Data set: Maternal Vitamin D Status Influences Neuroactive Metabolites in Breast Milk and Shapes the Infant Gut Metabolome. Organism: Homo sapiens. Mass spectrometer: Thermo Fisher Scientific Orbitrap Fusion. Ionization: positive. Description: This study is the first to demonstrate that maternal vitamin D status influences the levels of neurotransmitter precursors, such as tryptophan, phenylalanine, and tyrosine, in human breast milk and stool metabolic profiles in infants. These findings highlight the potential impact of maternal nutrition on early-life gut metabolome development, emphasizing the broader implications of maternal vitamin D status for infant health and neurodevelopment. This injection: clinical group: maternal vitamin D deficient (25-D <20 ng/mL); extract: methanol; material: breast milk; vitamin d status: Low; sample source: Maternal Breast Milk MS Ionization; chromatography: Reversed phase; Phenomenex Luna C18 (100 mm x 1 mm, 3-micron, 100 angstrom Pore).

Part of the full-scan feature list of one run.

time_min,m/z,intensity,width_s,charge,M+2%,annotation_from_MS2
1.52,114.0662,2.2e5,11,-,-,
1.56,129.0546,1.6e5,8,-,-,
1.58,241.0311,1.3e5,7,-,-,C6H13N2O4S2+
1.60,365.1054,1.1e6,6,1,2,
1.60,443.0477,1.8e5,6,1,9,
1.60,211.5521,1.7e5,5,-,-,
1.61,381.0784,4.4e6,6,1,6,
1.61,362.0971,2.9e5,6,2,-,
1.62,448.1656,2.9e5,8,1,5,
1.62,354.1082,2.7e5,6,2,-,
1.62,525.1654,1.4e5,6,2,-,
1.62,418.1551,2.0e5,7,1,-,
1.62,533.1542,1.6e5,6,2,-,
1.63,147.0764,6.4e5,10,1,-,
1.65,184.0732,5.0e6,3,-,-,
1.65,130.0498,8.9e5,6,1,-,
1.65,462.1812,2.1e5,11,1,-,C16H32NO14+
1.66,489.1920,5.2e5,9,1,4,
1.67,490.1757,2.6e6,12,1,4,
1.67,132.0767,5.5e5,10,1,2,
1.68,148.0603,2.0e6,13,1,1,
1.68,432.1706,6.5e5,11,1,4,
1.68,526.1888,1.1e5,13,1,-,
1.69,184.0732,6.1e6,2,-,-,
1.69,163.0600,3.3e6,5,-,-,
1.70,129.0547,1.5e5,8,-,-,
1.72,181.0707,1.1e5,6,-,-,
1.73,184.0732,6.2e6,9,1,1,
1.75,258.1097,9.4e6,14,1,1,C8H21NO6P+
1.75,163.0600,4.2e6,22,-,-,
1.75,325.1236,1.0e5,10,-,-,
1.76,289.0917,2.0e5,26,-,-,C12H17O8+
1.77,388.1810,7.8e5,26,1,-,
1.78,325.1123,1.2e7,27,1,-,
1.78,343.1228,1.1e7,28,1,2,
1.78,360.1500,4.4e5,38,-,-,
1.78,164.0634,2.6e5,26,-,-,
1.78,505.1756,1.9e5,21,1,5,
1.78,386.1654,1.4e5,20,-,-,
1.78,307.1023,1.8e5,26,1,-,
1.78,181.0707,1.4e5,11,1,-,
1.79,204.1230,6.0e5,2,-,-,
1.80,145.0495,2.2e6,26,1,-,C6H9O4+
1.80,127.0389,9.2e5,11,-,-,
1.80,327.1172,1.9e5,27,1,-,
1.81,271.0811,1.9e5,26,-,-,
1.83,127.0389,8.8e5,4,-,-,
1.85,204.1229,9.6e5,6,1,-,C9H18NO4+
1.85,127.0389,8.7e5,2,-,-,
1.85,116.0706,1.0e5,15,1,-,
1.89,129.0546,1.5e5,7,-,-,
1.92,181.0707,1.1e5,3,-,-,
1.97,471.1702,3.6e5,13,1,-,
1.97,489.1806,7.2e5,11,-,-,
1.97,309.1179,4.2e5,13,1,-,
1.97,512.1967,1.4e5,11,-,-,
2.01,460.2019,2.7e5,7,1,-,C17H34NO13+
2.01,118.0863,2.0e5,8,1,-,
2.01,181.0707,1.2e5,8,-,-,
2.02,130.0863,1.1e5,8,-,-,
2.06,370.5846,1.8e5,24,-,-,
2.07,418.1915,1.3e5,12,1,-,
2.09,541.1403,2.5e5,21,2,-,
2.09,362.0971,1.6e5,16,2,-,
2.09,542.1412,1.4e5,14,1,-,
2.10,370.0830,5.8e5,25,-,-,
2.14,371.0832,2.4e5,19,2,-,
2.17,442.0399,1.5e5,29,-,-,
2.18,443.0476,1.3e5,35,1,19,
2.30,172.9770,1.4e5,27,-,-,
2.43,310.1132,1.3e5,12,1,-,
2.51,129.0546,1.7e5,38,-,-,
2.60,371.3006,1.0e5,9,-,-,
2.62,129.0546,1.8e5,36,-,-,C6H9O3+
2.68,371.3289,1.1e5,66,-,-,
2.86,634.2170,1.3e6,16,1,-,C23H40NO19+
2.87,443.0477,1.1e5,52,-,-,
2.88,344.5727,1.3e5,17,-,-,
2.93,371.3005,1.0e5,7,1,-,
2.94,454.1549,3.3e5,10,1,4,C17H28NO13+
3.00,371.3004,1.1e5,7,1,-,
3.02,169.0356,2.4e5,9,-,-,
3.08,371.3002,1.1e5,7,-,-,
3.18,370.0830,1.7e5,36,-,-,
3.22,182.0812,1.5e5,15,-,-,
3.26,259.1037,1.1e5,14,1,-,
3.28,371.3007,1.1e5,10,-,-,
3.35,371.3006,1.0e5,7,-,-,
3.40,132.1019,2.3e5,18,1,-,
3.42,371.3006,1.0e5,5,1,-,
3.43,129.0546,1.8e5,21,-,-,C6H9O3+
3.55,129.0546,1.7e5,5,-,-,
3.55,371.3008,1.1e5,14,-,-,
3.58,291.9511,1.9e5,33,-,-,
3.58,129.0546,1.7e5,2,-,-,C6H9O3+
3.86,129.0546,1.8e5,16,-,-,
3.88,129.0546,1.7e5,4,-,-,
3.98,129.0546,1.8e5,4,-,-,
3.98,371.3008,1.2e5,11,1,-,
4.06,129.0546,1.7e5,5,-,-,
4.06,371.3007,1.1e5,10,-,-,
4.11,129.0546,1.7e5,5,-,-,
4.48,371.3009,1.1e5,19,1,-,
4.54,129.0546,1.7e5,6,-,-,
4.66,645.7252,2.1e5,25,2,-,
4.67,129.0546,1.7e5,6,-,-,
4.76,129.0546,1.7e5,7,-,-,
4.77,371.3007,1.1e5,12,-,-,
4.88,129.0546,1.8e5,4,-,-,
4.96,371.3008,1.0e5,9,1,-,
5.00,129.0546,1.8e5,5,-,-,
5.01,371.3006,1.2e5,5,1,-,
5.12,129.0546,1.7e5,5,-,-,
5.17,129.0546,1.7e5,3,-,-,C6H9O3+
5.25,129.0546,1.7e5,4,-,-,C6H9O3+
5.27,371.3008,1.1e5,18,-,-,
5.29,129.0546,1.7e5,3,-,-,
5.36,129.0546,1.7e5,4,-,-,
5.45,371.3007,1.2e5,12,-,-,
5.48,129.0546,1.7e5,4,-,-,
5.60,371.3006,1.0e5,12,-,-,
5.63,129.0546,1.8e5,4,-,-,
5.76,129.0546,1.7e5,7,-,-,
5.78,371.3007,1.1e5,10,1,-,
5.79,129.0546,1.7e5,3,-,-,
5.89,129.0546,1.7e5,7,-,-,
5.90,141.9586,2.6e5,394,1,10,
5.97,129.0546,1.7e5,6,-,-,
6.13,129.0546,1.7e5,5,-,-,
6.24,129.0546,1.6e5,3,-,-,
6.24,371.3007,1.1e5,31,1,-,
6.26,129.0546,1.6e5,2,-,-,
6.29,129.0546,1.6e5,3,-,-,
6.35,129.0546,1.7e5,4,-,-,
6.47,129.0546,1.6e5,4,-,-,
6.54,129.0546,1.7e5,3,-,-,
6.64,129.0546,1.7e5,8,-,-,
6.73,129.0546,1.7e5,8,-,-,
6.75,120.0808,1.2e5,16,1,-,C8H10N+
6.75,371.3007,1.0e5,7,1,-,
6.76,166.0862,3.3e5,16,-,-,C9H12NO2+
6.85,371.3006,1.1e5,7,1,-,
7.02,371.3289,1.1e5,155,-,-,
7.05,371.3007,1.2e5,16,-,-,
7.12,129.0546,1.7e5,3,-,-,
7.15,129.0546,1.6e5,2,-,-,
7.23,129.0546,1.6e5,5,-,-,
7.31,129.0546,1.6e5,4,-,-,
7.33,129.0546,1.6e5,3,-,-,
7.33,371.3007,1.0e5,17,1,-,
7.41,129.0546,1.6e5,7,-,-,
7.60,129.0546,1.6e5,11,-,-,
7.75,129.0546,1.6e5,2,-,-,
7.88,371.3007,1.1e5,19,-,-,
7.90,129.0546,1.6e5,3,-,-,
7.95,129.0546,1.6e5,2,-,-,
8.05,129.0546,1.6e5,6,-,-,
8.15,129.0546,1.6e5,16,-,-,
8.34,371.3007,1.1e5,14,-,-,
8.35,129.0546,1.5e5,4,-,-,
8.45,129.0546,1.6e5,8,-,-,
8.58,129.0546,1.6e5,14,-,-,
8.65,371.3007,1.0e5,17,-,-,
8.82,129.0546,1.6e5,2,-,-,
8.87,179.0927,1.4e5,182,-,-,C8H11N4O+
8.94,129.0546,1.5e5,11,-,-,
9.12,129.0546,1.5e5,4,-,-,
9.21,129.0546,1.5e5,4,-,-,
9.31,129.0546,1.6e5,8,-,-,
9.44,129.0546,1.5e5,6,-,-,
9.47,240.1805,1.3e5,25,-,-,
9.49,220.1179,5.2e5,5,1,-,pantothenic acid; C9H17NO5 [M+H]+
9.53,129.0546,1.4e5,4,-,-,
9.58,188.0706,1.4e5,9,1,-,
9.59,205.0972,1.6e5,9,1,-,C11H13N2O2+
9.63,181.0720,1.2e5,6,1,-,
9.75,129.0546,1.5e5,4,-,-,
9.80,129.0546,1.5e5,7,-,-,
9.89,129.0546,1.4e5,6,-,-,
10.08,129.0546,1.4e5,3,-,-,
10.13,129.0546,1.4e5,6,-,-,
10.13,113.9637,4.1e5,24,-,-,
10.22,129.0546,1.3e5,3,-,-,
10.25,129.0546,1.3e5,2,-,-,
10.29,129.0546,1.4e5,4,-,-,
10.31,113.9637,4.1e5,33,-,-,
10.35,129.0546,1.5e5,3,-,-,
10.37,284.2066,5.7e5,11,1,-,
10.38,239.1488,6.1e5,12,1,-,
10.57,129.0546,1.4e5,2,-,-,
10.66,186.9562,3.4e5,138,-,-,
10.78,129.0546,1.4e5,9,-,-,
10.80,113.9637,4.0e5,27,-,-,
10.86,129.0546,1.3e5,2,-,-,
10.88,283.1749,6.6e5,10,1,1,
10.88,300.2016,2.8e5,9,1,-,C12H26O7 [M+NH4]+
10.91,328.2328,6.9e5,9,1,2,
10.93,129.0546,1.3e5,4,-,-,
10.98,129.0546,1.4e5,8,-,-,
11.07,186.9562,3.6e5,13,-,-,
11.17,129.0546,1.3e5,4,-,-,
11.20,186.9562,3.5e5,6,-,-,
11.22,129.0546,1.6e5,2,-,-,
11.24,113.9637,4.3e5,2,-,-,
11.24,154.9902,2.6e5,90,1,-,
11.24,416.3730,4.0e5,279,1,-,
11.24,147.0651,1.4e5,2,-,-,
11.24,182.9852,1.4e5,651,-,-,
11.24,115.9641,1.3e5,145,-,-,
11.25,129.0546,1.7e5,14,-,-,
11.25,371.3282,1.3e5,20,-,-,
11.26,186.9562,4.6e5,13,-,-,
11.27,372.2590,9.5e5,8,1,2,
11.27,327.2012,8.1e5,8,1,1,C14H30O8 [M+H]+
11.27,158.9613,4.6e5,144,-,-,
11.27,113.9637,4.4e5,3,1,-,
11.27,128.9508,1.5e5,108,-,-,
11.28,344.2278,6.7e5,9,1,2,C14H30O8 [M+NH4]+
11.29,371.3290,1.3e5,8,-,-,
11.32,147.0651,1.3e5,4,-,-,
11.35,113.9637,4.3e5,20,-,-,
11.39,182.1903,2.4e5,9,1,-,
11.45,147.0652,1.0e5,611,-,-,
11.54,129.0546,1.3e5,6,-,-,
11.55,416.2851,4.0e5,10,1,-,
11.57,388.2538,5.0e5,9,1,-,
11.58,371.2269,4.8e5,9,1,-,
11.64,129.0546,1.3e5,6,-,-,
11.70,129.0546,1.3e5,4,-,-,
11.77,129.0546,1.4e5,4,-,-,
11.80,129.0546,1.3e5,2,-,-,
11.84,129.0546,1.4e5,4,-,-,
11.84,460.3111,3.1e5,9,1,4,
11.86,432.2798,4.7e5,9,1,3,
11.87,415.2534,4.7e5,9,1,4,
11.91,129.0546,1.2e5,2,-,-,
11.94,129.0546,1.3e5,3,-,-,
11.96,113.9637,3.7e5,16,-,-,
12.00,129.0546,1.3e5,3,-,-,
12.01,186.9562,3.8e5,40,-,-,
12.06,129.0546,1.3e5,4,-,-,
12.09,459.2794,3.5e5,9,-,-,
12.11,476.3059,3.9e5,9,1,4,
12.11,504.3371,2.7e5,9,1,5,
12.17,129.0546,1.3e5,5,-,-,
12.25,129.0546,1.3e5,9,-,-,
12.27,186.9562,3.9e5,15,-,-,
12.28,205.0794,2.3e5,9,1,5,
12.30,520.3320,3.1e5,9,1,-,C22H50NO12+
12.30,503.3055,2.7e5,9,1,5,
12.30,548.3633,2.2e5,9,1,6,
12.46,200.1434,1.0e5,8,1,-,
12.49,547.3317,1.8e5,9,1,-,
12.50,564.3580,2.0e5,9,1,6,C24H54NO13+
12.50,592.3892,1.2e5,8,1,6,
12.52,129.0546,1.3e5,13,-,-,
12.55,186.9562,4.0e5,19,-,-,
12.60,129.0546,1.3e5,3,-,-,
12.64,129.0546,1.2e5,4,-,-,
12.68,608.3841,1.1e5,9,1,8,
12.73,129.0546,1.2e5,4,-,-,
12.79,129.0546,1.3e5,9,-,-,
12.80,158.9613,4.3e5,142,-,-,
12.87,179.0637,1.7e5,13,-,-,
12.89,222.1852,2.8e5,8,1,-,C14H24NO+
12.91,167.0702,3.2e5,3,-,-,C9H11O3+
12.96,129.0546,1.2e5,2,-,-,
13.04,113.9637,3.4e5,4,-,-,
13.06,186.9562,4.0e5,34,-,-,
13.26,129.0546,1.3e5,7,-,-,
13.31,251.1853,1.2e5,17,1,-,C12H27O5+
13.32,186.9562,3.9e5,13,-,-,
13.38,129.0546,1.2e5,3,-,-,
13.46,129.0546,1.3e5,7,-,-,
13.47,128.1070,1.0e5,22,-,-,C7H14NO+
13.54,129.0546,1.2e5,3,-,-,
13.60,129.0546,1.2e5,5,-,-,
13.70,186.9562,3.9e5,5,-,-,
13.71,129.0546,1.2e5,11,-,-,
13.81,186.9562,3.9e5,6,-,-,
13.88,186.9562,3.9e5,6,-,-,
13.90,129.0546,1.2e5,5,-,-,
13.95,129.0546,1.3e5,6,-,-,
13.97,130.1227,1.1e5,10,1,-,
14.10,186.9562,3.9e5,9,-,-,
14.13,129.0546,1.2e5,6,-,-,
14.25,129.0546,1.1e5,3,-,-,
14.29,186.9562,3.9e5,11,-,-,
14.35,129.0546,1.2e5,4,-,-,
14.38,186.9562,4.0e5,13,-,-,
14.42,129.0546,1.2e5,4,-,-,
14.44,309.2271,1.5e5,15,1,-,C15H33O6+
14.50,129.0546,1.3e5,6,-,-,
14.54,129.0546,1.1e5,4,-,-,
14.57,183.0780,9.6e5,9,1,-,C6H15O4P [M+H]+
14.57,155.0468,1.3e5,8,1,-,
14.62,186.9562,4.0e5,8,-,-,
14.79,113.9637,3.1e5,11,-,-,
14.82,171.1492,3.7e5,10,1,-,
14.84,129.0546,1.2e5,6,-,-,
14.92,154.9902,2.9e5,217,-,-,
14.94,148.0869,1.6e5,14,1,-,
14.97,129.0546,1.1e5,3,-,-,
15.07,186.9562,3.9e5,9,-,-,
15.07,129.0546,1.1e5,7,-,-,
15.11,186.9562,3.9e5,2,-,-,
15.11,113.9637,3.0e5,17,-,-,
15.11,251.1641,1.5e5,9,1,-,C15H23O3+
15.16,156.9907,1.3e5,262,-,-,
15.19,129.0546,1.2e5,3,-,-,
15.22,129.0546,1.2e5,3,-,-,
15.27,186.9562,4.0e5,9,-,-,
15.29,129.0546,1.2e5,10,-,-,
15.32,154.9902,3.2e5,291,-,-,
15.34,113.9637,3.0e5,18,-,-,
15.47,186.9562,3.9e5,12,-,-,
15.53,186.9562,3.9e5,5,-,-,
15.57,136.0215,2.6e6,6,-,-,
15.57,129.0546,1.2e5,12,-,-,
15.65,136.0215,6.3e6,4,-,-,
15.66,129.0546,1.1e5,4,-,-,
15.72,144.1382,2.4e5,9,1,-,
15.74,136.0214,9.8e6,10,1,4,
15.74,257.0345,1.8e5,9,1,-,
15.75,137.0247,6.7e5,18,1,-,
15.75,129.0547,1.1e5,3,-,-,
15.77,129.0547,1.1e5,2,-,-,
15.86,230.2478,2.3e5,7,1,-,
15.87,136.0214,6.5e6,4,-,-,
15.88,129.0547,1.1e5,5,-,-,
15.96,186.9562,3.9e5,36,-,-,
15.97,136.0215,4.2e6,6,-,-,
16.02,129.0546,1.1e5,7,-,-,
16.05,136.0215,3.1e6,3,-,-,
16.06,129.0546,1.2e5,6,-,-,
16.09,136.0215,2.7e6,3,-,-,
16.21,337.1982,2.6e5,9,1,-,
16.22,186.9562,3.9e5,5,-,-,
16.22,129.0546,1.1e5,3,-,-,
16.29,186.9562,3.9e5,28,-,-,
16.42,129.0546,1.1e5,14,-,-,
16.50,139.0754,1.6e5,15,1,-,
16.57,129.0546,1.2e5,14,-,-,
16.59,195.0877,1.4e5,284,-,-,
16.66,303.0583,2.4e5,62,-,-,
16.83,192.1675,3.4e5,10,1,-,
16.83,173.1536,2.9e5,9,-,-,
16.83,115.1117,2.9e5,9,-,-,C7H15O+
16.84,191.1640,3.1e6,9,1,1,C10H23O3+
16.84,213.1459,1.9e6,11,1,1,
16.84,290.0810,1.7e5,10,1,-,
16.85,186.9562,3.8e5,7,-,-,
16.87,236.2220,1.3e5,14,1,-,
16.90,129.0546,1.1e5,17,-,-,
16.98,186.9562,4.5e5,8,-,-,
16.99,169.9773,1.8e5,651,1,-,
17.02,129.0546,1.1e5,11,-,-,
17.03,186.9562,4.6e5,3,-,-,
17.14,111.0203,2.9e5,199,-,-,
17.16,186.9562,4.7e5,11,-,-,
17.20,139.9879,2.5e5,320,-,-,
17.25,129.0546,1.1e5,8,-,-,
17.37,129.0546,1.2e5,12,-,-,
17.44,186.9562,4.7e5,13,-,-,
17.47,186.9562,4.5e5,5,-,-,
17.47,111.0203,3.1e5,6,-,-,
17.59,343.2954,5.4e5,9,1,-,C19H39N2O3+
17.61,129.0546,1.1e5,4,-,-,
17.62,186.9562,4.5e5,4,1,-,
17.65,186.9562,4.8e5,13,1,-,
17.65,192.1383,1.4e5,8,1,-,C12H18NO+
17.75,139.9879,2.7e5,35,-,-,
17.76,181.1223,1.7e5,10,-,-,
17.76,158.9613,4.5e5,277,-,-,
17.82,129.0546,1.1e5,10,-,-,
17.84,111.0203,3.2e5,5,-,-,
17.89,186.9562,4.8e5,5,-,-,
17.89,156.9906,1.7e5,531,-,-,
17.98,186.9562,4.5e5,6,-,-,
18.00,129.0546,1.2e5,16,-,-,
18.08,186.9562,4.4e5,2,-,-,
18.10,111.0203,3.2e5,3,-,-,
18.11,186.9562,4.3e5,2,-,-,
18.12,158.1539,3.3e5,10,1,-,
18.16,129.0546,1.1e5,4,-,-,
18.18,111.0203,3.0e5,5,-,-,
18.19,186.9562,4.5e5,5,-,-,
18.25,186.9562,4.5e5,4,-,-,
18.25,129.0546,1.2e5,8,-,-,
18.28,113.9637,2.2e5,25,-,-,
18.32,186.9562,4.6e5,3,-,-,
18.32,111.0203,3.4e5,21,-,-,
18.40,249.2060,1.3e5,11,1,4,
18.42,186.9562,4.7e5,11,-,-,
18.44,129.0546,1.1e5,6,-,-,
18.48,294.7509,1.7e5,12,-,-,
18.49,139.9879,2.7e5,83,-,-,
18.50,129.0546,1.1e5,6,-,-,
18.58,129.0546,1.1e5,5,-,-,
18.60,186.9562,4.4e5,6,-,-,
